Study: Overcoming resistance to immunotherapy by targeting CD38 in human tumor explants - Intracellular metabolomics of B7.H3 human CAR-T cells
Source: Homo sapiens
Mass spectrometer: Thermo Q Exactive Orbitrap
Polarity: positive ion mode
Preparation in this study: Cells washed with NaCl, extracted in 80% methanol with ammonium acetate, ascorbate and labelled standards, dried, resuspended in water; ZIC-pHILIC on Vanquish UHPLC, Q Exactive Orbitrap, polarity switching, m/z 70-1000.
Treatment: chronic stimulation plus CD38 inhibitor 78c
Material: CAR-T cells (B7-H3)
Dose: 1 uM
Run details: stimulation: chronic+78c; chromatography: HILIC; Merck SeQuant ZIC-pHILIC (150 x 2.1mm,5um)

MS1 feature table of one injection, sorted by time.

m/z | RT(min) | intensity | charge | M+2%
885.549 | 1.67 | 2.5e5 | - | -
85.398 | 1.67 | 2.5e5 | - | -
89.841 | 1.67 | 2.5e5 | - | -
391.110 | 1.67 | 2.4e5 | - | -
387.311 | 1.69 | 2.1e6 | 1 | -
692.559 | 1.69 | 2.1e6 | 1 | 14
701.560 | 1.69 | 2.0e6 | 1 | -
774.600 | 1.69 | 1.9e6 | - | -
742.637 | 1.69 | 1.7e6 | 1 | -
297.083 | 1.69 | 1.5e6 | - | -
223.064 | 1.69 | 1.5e6 | - | -
184.074 | 1.69 | 1.5e6 | - | -
713.610 | 1.69 | 1.1e6 | - | -
405.322 | 1.69 | 1.0e6 | - | -
748.582 | 1.69 | 7.5e5 | 1 | -
415.342 | 1.69 | 7.5e5 | - | -
424.364 | 1.69 | 7.0e5 | - | -
729.592 | 1.69 | 6.5e5 | - | -
730.575 | 1.69 | 5.7e5 | 1 | -
731.607 | 1.69 | 5.6e5 | - | -
380.337 | 1.69 | 5.6e5 | - | -
84.621 | 1.69 | 5.1e5 | - | -
728.559 | 1.69 | 4.9e5 | - | -
767.542 | 1.69 | 4.6e5 | - | -
737.858 | 1.69 | 4.1e5 | - | -
401.342 | 1.69 | 4.0e5 | - | -
373.295 | 1.69 | 3.8e5 | - | -
539.524 | 1.69 | 3.8e5 | - | -
727.547 | 1.69 | 3.7e5 | - | -
742.538 | 1.69 | 3.6e5 | - | -
90.066 | 1.69 | 3.6e5 | - | -
804.553 | 1.69 | 3.5e5 | - | -
322.078 | 1.69 | 3.3e5 | - | -
87.510 | 1.69 | 3.0e5 | - | -
776.609 | 1.69 | 3.0e5 | - | -
598.351 | 1.69 | 2.9e5 | - | -
84.284 | 1.69 | 2.7e5 | - | -
78.286 | 1.69 | 2.4e5 | - | -
520.510 | 1.71 | 7.2e5 | - | -
480.317 | 1.71 | 5.1e5 | - | -
